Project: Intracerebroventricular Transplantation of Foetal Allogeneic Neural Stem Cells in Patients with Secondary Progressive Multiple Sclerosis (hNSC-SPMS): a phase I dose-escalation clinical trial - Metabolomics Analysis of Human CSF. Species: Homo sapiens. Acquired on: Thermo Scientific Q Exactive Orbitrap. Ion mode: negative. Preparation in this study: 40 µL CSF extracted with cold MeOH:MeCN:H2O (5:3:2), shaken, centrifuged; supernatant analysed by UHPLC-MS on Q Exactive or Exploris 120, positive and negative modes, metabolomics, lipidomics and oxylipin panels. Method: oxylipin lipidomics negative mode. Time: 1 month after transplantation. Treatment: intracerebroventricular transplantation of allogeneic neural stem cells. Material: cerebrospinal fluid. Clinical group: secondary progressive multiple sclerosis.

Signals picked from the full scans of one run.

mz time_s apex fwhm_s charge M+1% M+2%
369.127 267 1.0e5 6 - - -
255.197 267 5.3e4 22 - - -
183.011 267 5.2e4 6 - - -
701.253 268 2.6e5 3 1 60 37
389.878 268 2.5e5 3 1 37 -
350.971 268 2.1e5 2 1 24 -
483.059 268 1.1e5 3 - - -
150.066 268 1.0e5 5 - - -
489.110 268 8.8e4 3 - - -
244.997 268 8.0e4 3 - - -
306.961 268 7.6e4 2 - - -
489.001 268 6.3e4 4 - - -
233.924 268 4.5e4 2 - - -
131.034 268 4.1e4 4 - - -
301.023 268 3.2e5 3 1 20 -
503.069 268 2.4e5 3 1 30 -
347.012 268 2.3e5 2 - - -
208.975 268 2.3e5 3 - - -
452.072 268 2.3e5 3 1 31 28
388.282 268 1.8e5 2 - - -
226.986 268 1.7e5 3 - - -
539.094 268 1.6e5 2 - - -
761.151 268 1.4e5 2 1 62 43
465.055 268 1.2e5 2 - - -
180.972 268 1.2e5 4 - - -
305.964 268 1.1e5 2 - - -
527.020 268 1.1e5 2 - - -
583.433 268 1.1e5 4 1 55 -
691.109 268 9.9e4 2 - - -
540.094 268 9.7e4 2 - - -
287.044 268 9.2e4 2 - - -
473.029 268 8.1e4 3 - - -
634.015 268 7.7e4 3 - - -
667.048 268 7.4e4 2 - - -
505.125 268 6.8e4 2 - - -
565.019 268 6.4e4 2 - - -
159.978 268 5.8e4 4 - - -
405.088 268 5.7e4 2 - - -
143.045 268 5.6e4 22 - - -
458.050 268 4.8e4 2 - - -
102.779 268 3.7e4 2 - - -
232.924 268 2.7e5 2 - - -
477.093 268 2.5e5 3 1 28 -
453.038 268 2.4e5 2 - - -
274.972 268 1.2e5 2 - - -
689.111 268 1.1e5 2 - - -
417.071 268 1.0e5 3 - - -
363.042 268 1.0e5 3 - - -
491.090 268 9.9e4 2 - - -
717.105 268 9.4e4 2 - - -
266.963 268 8.9e4 2 - - -
519.140 268 7.6e4 3 - - -
128.958 268 7.3e4 3 - - -
469.043 268 6.7e4 2 - - -
641.108 268 6.7e4 2 - - -
467.054 268 6.5e4 1 - - -
348.010 268 6.4e4 2 - - -
102.955 268 6.3e4 5 - - -
282.982 268 6.0e4 2 - - -
480.974 268 5.4e4 2 - - -
535.134 268 4.9e4 4 - - -
530.004 268 4.7e4 3 - - -
719.105 268 4.6e4 1 - - -
209.975 268 3.9e4 1 - - -
491.001 269 3.2e5 3 1 50 46
465.092 269 2.4e5 3 1 32 16
301.006 269 1.9e5 3 - - -
507.139 269 1.3e5 3 - - -
302.985 269 1.2e5 3 - - -
488.108 269 1.1e5 3 - - -
501.051 269 1.1e5 4 - - -
525.040 269 9.0e4 3 - - -
690.111 269 8.7e4 2 - - -
507.104 269 6.9e4 3 - - -
474.094 269 6.4e4 3 - - -
443.012 269 5.6e4 3 - - -
615.355 269 5.1e4 2 - - -
558.990 269 4.9e4 3 - - -
559.989 269 4.1e4 1 - - -
284.974 269 2.9e4 3 - - -
241.119 269 2.4e4 8 - - -
421.227 269 2.5e5 2 - - -
103.039 269 1.3e5 2 - - -
433.013 269 1.0e5 4 - - -
487.054 269 6.6e4 3 - - -
432.034 269 5.2e4 3 - - -
105.044 269 4.0e4 4 - - -
397.226 269 2.0e5 2 1 25 -
388.274 269 1.8e5 1 1 28 -
441.252 269 9.3e4 2 - - -
434.133 269 9.1e4 1 - - -
171.027 269 8.5e4 24 - - -
503.049 269 5.2e4 4 - - -
569.067 269 4.9e4 2 - - -
523.062 270 1.5e5 2 1 37 -
313.238 270 7.2e4 2 - - -
314.168 270 4.7e4 6 - - -
127.037 270 3.5e4 7 - - -
479.018 270 3.1e4 4 - - -
153.066 270 2.5e4 19 - - -
451.023 270 6.2e4 2 - - -
416.338 270 3.8e4 2 - - -
136.050 270 2.3e4 19 - - -
447.064 271 3.1e5 5 1 36 23
409.273 271 9.7e4 2 1 19 -
423.044 271 4.7e4 3 - - -
729.480 271 3.9e4 2 1 48 -
315.254 271 3.0e4 6 - - -
298.157 271 2.9e4 19 - - -
464.237 271 2.6e4 18 - - -
163.087 271 2.4e4 19 - - -
187.133 271 2.4e4 18 - - -
237.044 271 2.2e4 1 - - -
409.022 271 1.2e5 3 1 25 45
463.078 271 6.2e4 2 - - -
313.043 271 3.7e4 5 - - -
291.200 272 7.9e4 8 - - -
165.261 272 5.6e4 6 - - -
164.818 272 5.4e4 2 - - -
414.322 272 4.9e4 3 - - -
148.818 272 3.0e4 2 - - -
149.198 272 3.0e4 4 - - -
144.066 272 2.1e4 19 - - -
512.237 272 2.9e4 19 - - -
345.132 273 6.8e4 2 - - -
499.072 273 4.4e4 2 - - -
327.094 273 3.4e4 2 - - -
789.423 273 2.8e4 3 1 46 -
158.892 273 2.6e4 19 - - -
284.992 273 2.4e4 2 - - -
127.039 273 2.1e4 18 - - -
439.153 273 2.0e4 17 - - -
341.270 273 5.9e4 3 1 31 -
525.040 273 3.4e4 2 1 42 -
157.097 273 3.0e4 19 - - -
485.020 274 2.4e4 3 - - -
113.071 275 1.9e5 73 1 6 -
407.257 275 1.8e5 3 1 24 36
179.056 275 2.6e4 3 - - -
405.035 275 2.5e4 4 - - -
225.007 275 2.6e5 4 - - -
289.937 275 3.2e4 19 - - -
164.821 275 2.2e4 4 - - -
297.244 275 1.3e5 10 1 20 -
409.273 275 1.3e5 2 1 26 32
283.264 275 5.8e4 23 1 25 -
523.062 275 5.4e4 3 - - -
411.158 275 3.9e4 19 - - -
571.112 275 2.5e4 18 - - -
201.940 275 2.2e4 16 - - -
134.046 275 2.2e4 19 - - -
148.051 275 2.1e4 18 - - -
130.982 275 2.1e4 18 - - -
305.176 276 2.0e5 8 1 20 -
503.287 276 3.8e4 2 - - -
116.920 276 2.8e4 18 - - -
373.163 276 2.6e4 8 - - -
173.030 276 2.1e4 18 - - -
307.047 276 4.0e4 4 - - -
223.376 276 2.9e4 9 - - -
192.928 276 2.9e4 18 - - -
295.228 277 3.7e4 4 - - -
233.028 277 2.6e4 4 - - -
291.016 277 2.3e4 5 - - -
316.057 277 7.4e4 3 - - -
588.331 277 4.4e4 2 - - -
583.433 277 3.0e4 3 - - -
564.358 277 2.4e4 3 - - -
164.895 277 2.3e4 18 - - -
407.145 277 2.2e4 2 - - -
300.043 277 1.2e5 2 1 9 -
243.196 277 9.8e4 3 1 17 -
425.071 277 6.9e4 2 1 25 -
301.041 277 5.5e4 2 - - -
317.054 277 4.9e4 3 - - -
424.074 277 4.0e4 3 - - -
146.922 277 3.4e4 19 - - -
167.082 277 2.8e4 19 - - -
365.035 277 2.7e4 2 - - -
199.170 277 2.3e4 5 - - -
323.190 278 1.5e5 3 1 19 -
335.190 278 1.5e5 2 1 16 18
433.012 278 7.7e4 6 - - -
479.018 278 4.9e4 2 1 36 -
222.679 278 2.1e4 11 - - -
662.056 278 3.2e4 3 1 57 -
227.201 278 2.4e4 18 - - -
159.009 278 2.2e4 4 - - -
509.010 278 3.2e5 3 1 46 30
645.066 278 2.1e5 2 1 49 40
418.959 278 1.1e5 3 1 32 22
667.049 278 9.9e4 3 1 57 38
689.093 278 6.7e4 3 1 57 42
759.044 278 5.7e4 3 1 61 49
576.998 278 4.1e4 2 1 44 -
249.978 278 4.0e4 22 - - -
713.053 278 3.7e4 2 1 59 44
581.050 278 3.0e4 3 - - -
683.093 278 2.6e4 3 - - -
205.159 279 6.0e4 2 - - -
